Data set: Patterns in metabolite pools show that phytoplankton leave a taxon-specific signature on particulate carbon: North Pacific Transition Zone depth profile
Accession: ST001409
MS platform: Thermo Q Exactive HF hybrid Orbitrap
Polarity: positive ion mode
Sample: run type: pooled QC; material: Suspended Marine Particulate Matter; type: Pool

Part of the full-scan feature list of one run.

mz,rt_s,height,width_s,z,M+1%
176.026,952,3.4e4,18,-,-
208.074,952,3.3e4,23,-,-
161.096,952,3.0e4,14,-,-
74.531,953,4.3e4,14,-,-
326.844,953,4.0e4,64,-,-
593.900,953,3.3e4,8,-,-
120.091,953,3.0e4,21,-,-
119.084,953,3.2e4,19,-,-
232.984,953,3.1e4,8,-,-
129.077,953,3.1e4,16,-,-
167.123,954,6.2e4,21,-,-
450.948,955,4.9e4,20,-,-
165.102,955,3.1e4,13,-,-
74.033,955,3.0e4,5,-,-
195.025,956,1.3e5,19,-,-
253.016,956,4.3e4,16,-,-
98.060,956,3.9e4,160,-,-
189.114,956,3.7e4,106,-,-
277.890,956,3.1e4,17,-,-
208.040,957,4.8e4,55,-,-
236.052,957,4.8e4,20,-,-
122.097,957,3.5e4,17,-,-
85.040,957,3.1e4,10,-,-
578.907,958,3.8e4,66,-,-
189.062,958,3.3e4,15,-,-
190.050,958,3.2e4,46,-,-
84.012,959,1.6e5,55,-,-
181.048,959,6.1e4,6,-,-
115.058,960,1.3e5,4,-,-
153.091,960,3.4e4,30,-,-
157.170,962,3.6e4,23,-,-
186.160,963,3.2e4,20,-,-
115.059,963,1.0e5,24,-,-
177.055,963,4.5e4,28,-,-
105.034,963,3.2e4,18,-,-
168.050,963,3.2e4,26,-,-
139.028,965,4.6e4,15,-,-
266.223,965,3.7e4,58,-,-
164.178,965,3.4e4,12,-,-
97.065,966,3.3e4,16,-,-
208.074,967,5.1e4,23,-,-
229.016,967,3.2e4,21,-,-
152.071,967,3.2e4,14,-,-
289.000,968,3.4e4,37,-,-
226.034,969,3.6e4,58,-,-
274.274,969,3.6e4,7,-,-
142.098,969,3.2e4,39,-,-
280.999,970,3.4e4,9,-,-
155.107,970,3.3e4,29,-,-
74.033,970,3.2e4,33,-,-
115.060,972,8.9e4,7,-,-
143.030,973,4.4e4,46,-,-
86.097,973,3.3e4,55,-,-
111.039,973,4.5e4,25,-,-
113.091,974,4.6e4,170,-,-
76.076,975,3.7e4,41,-,-
168.113,975,3.4e4,13,-,-
60.056,976,3.3e4,26,-,-
122.097,977,3.4e4,23,-,-
74.531,978,3.7e4,12,-,-
167.107,978,3.4e4,14,-,-
227.024,978,3.4e4,66,-,-
104.082,979,2.1e5,70,-,-
187.144,979,3.9e4,265,-,-
169.097,979,3.6e4,34,-,-
168.050,979,3.6e4,4,-,-
272.010,979,3.3e4,41,-,-
209.026,979,3.1e4,34,-,-
63.064,980,1.5e5,143,-,-
139.050,980,3.0e4,28,-,-
86.072,981,5.1e4,100,-,-
187.004,981,3.7e4,7,-,-
277.890,981,3.6e4,21,-,-
399.911,981,3.2e4,22,-,-
130.123,981,3.1e4,34,-,-
123.007,982,4.2e4,89,-,-
396.005,982,4.0e4,16,-,-
401.247,982,3.2e4,5,-,-
276.093,982,3.1e4,24,-,-
150.113,982,3.1e4,23,-,-
154.044,982,3.3e4,12,-,-
313.176,984,4.2e4,26,-,-
114.055,984,3.5e4,9,-,-
280.002,984,3.1e4,31,-,-
129.077,985,3.6e4,14,-,-
197.995,986,3.0e4,28,-,-
168.596,987,1.0e5,22,-,-
157.980,987,3.2e4,44,-,-
115.060,988,9.9e4,8,-,-
213.094,988,3.4e4,32,-,-
134.118,988,3.2e4,31,-,-
105.034,989,3.3e4,34,-,-
397.912,989,3.2e4,25,-,-
120.102,990,3.0e4,13,-,-
193.066,991,3.5e4,10,-,-
60.056,991,3.2e4,7,-,-
140.015,991,3.0e4,7,-,-
138.091,991,3.4e4,34,-,-
316.995,992,4.4e4,5,-,-
115.060,993,6.8e4,25,-,-
168.050,993,3.2e4,8,-,-
413.997,993,3.2e4,41,-,-
111.039,994,3.8e4,11,-,-
88.051,994,3.5e4,30,-,-
650.883,994,3.2e4,17,-,-
71.061,995,3.0e4,16,-,-
143.067,996,7.7e4,174,-,-
168.069,996,5.4e4,114,-,-
86.097,996,3.7e4,61,-,-
116.059,996,3.6e4,11,-,-
353.207,996,3.3e4,27,-,-
274.274,996,3.2e4,6,-,-
123.113,997,3.2e4,6,-,-
124.112,997,3.0e4,17,-,-
232.119,998,3.4e4,45,-,-
209.026,998,3.2e4,16,-,-
135.067,999,4.0e4,97,-,-
105.954,1000,1.1e5,33,-,-
60.056,1000,3.3e4,7,-,-
266.223,1000,4.4e4,141,-,-
176.025,1000,4.0e4,34,-,-
475.962,1000,3.3e4,16,-,-
710.880,1000,3.0e4,8,-,-
164.611,1001,5.1e4,86,-,-
74.072,1001,5.1e4,58,-,-
280.999,1001,4.4e4,29,-,-
122.097,1001,3.2e4,13,-,-
528.353,1001,3.2e4,7,-,-
712.878,1002,3.6e4,15,-,-
277.890,1002,3.1e4,30,-,-
197.995,1002,3.0e4,9,-,-
167.154,1003,3.7e4,57,-,-
183.036,1004,7.0e4,33,-,-
128.071,1004,3.2e4,23,-,-
365.207,1005,3.7e4,56,-,-
650.883,1005,3.3e4,6,-,-
181.048,1006,5.8e4,5,-,-
397.912,1006,4.5e4,5,-,-
224.979,1007,1.7e5,4,-,-
401.247,1007,3.7e4,5,-,-
450.948,1007,3.3e4,18,-,-
155.082,1007,3.1e4,11,-,-
272.010,1007,3.1e4,28,-,-
137.056,1008,4.2e4,165,-,-
444.867,1008,4.0e4,14,-,-
167.107,1008,3.5e4,35,-,-
172.153,1008,3.4e4,12,-,-
115.060,1009,8.5e4,7,-,-
140.015,1009,4.7e4,13,-,-
126.077,1009,4.4e4,36,-,-
142.064,1009,3.2e4,6,-,-
141.014,1009,3.0e4,12,-,-
157.170,1010,3.9e4,43,-,-
183.033,1010,6.7e4,143,-,-
85.077,1010,4.3e4,23,-,-
399.911,1010,3.5e4,32,-,-
120.102,1010,3.5e4,14,-,-
733.853,1010,3.2e4,8,-,-
154.005,1010,3.0e4,22,-,-
153.091,1011,3.5e4,43,-,-
168.077,1012,4.1e4,131,-,-
72.045,1012,3.0e4,27,-,-
97.076,1013,1.7e5,55,-,-
115.059,1013,1.2e5,5,-,-
195.121,1013,3.5e4,32,-,-
157.097,1013,3.2e4,6,-,-
134.071,1013,3.1e4,10,-,-
458.970,1013,3.1e4,6,-,-
139.050,1014,3.1e4,12,-,-
279.890,1015,4.4e4,124,-,-
397.912,1015,3.8e4,25,-,-
138.091,1015,3.7e4,19,-,-
113.060,1015,3.6e4,38,-,-
156.983,1015,3.0e4,13,-,-
134.118,1015,3.0e4,9,-,-
60.056,1015,3.0e4,26,-,-
170.118,1017,3.2e4,40,-,-
105.034,1018,3.2e4,21,-,-
185.096,1019,4.3e4,79,-,-
128.118,1019,3.6e4,38,-,-
173.992,1019,3.2e4,6,-,-
127.062,1019,3.0e4,19,-,-
227.518,1022,4.9e4,81,-,-
95.049,1022,4.0e4,12,-,-
133.106,1022,3.4e4,9,-,-
272.009,1022,3.4e4,10,-,-
225.038,1022,3.4e4,5,-,-
130.065,1022,3.0e4,7,-,-
179.074,1023,5.5e4,16,-,-
101.108,1023,3.5e4,73,-,-
161.096,1024,3.2e4,9,-,-
710.880,1024,3.2e4,19,-,-
313.176,1024,3.1e4,15,-,-
222.149,1024,3.1e4,21,-,-
184.036,1024,3.1e4,52,-,-
313.143,1025,4.7e4,13,-,-
171.066,1025,4.4e4,19,-,-
150.103,1025,4.1e4,34,-,-
277.110,1025,3.7e4,18,-,-
99.045,1025,3.5e4,21,-,-
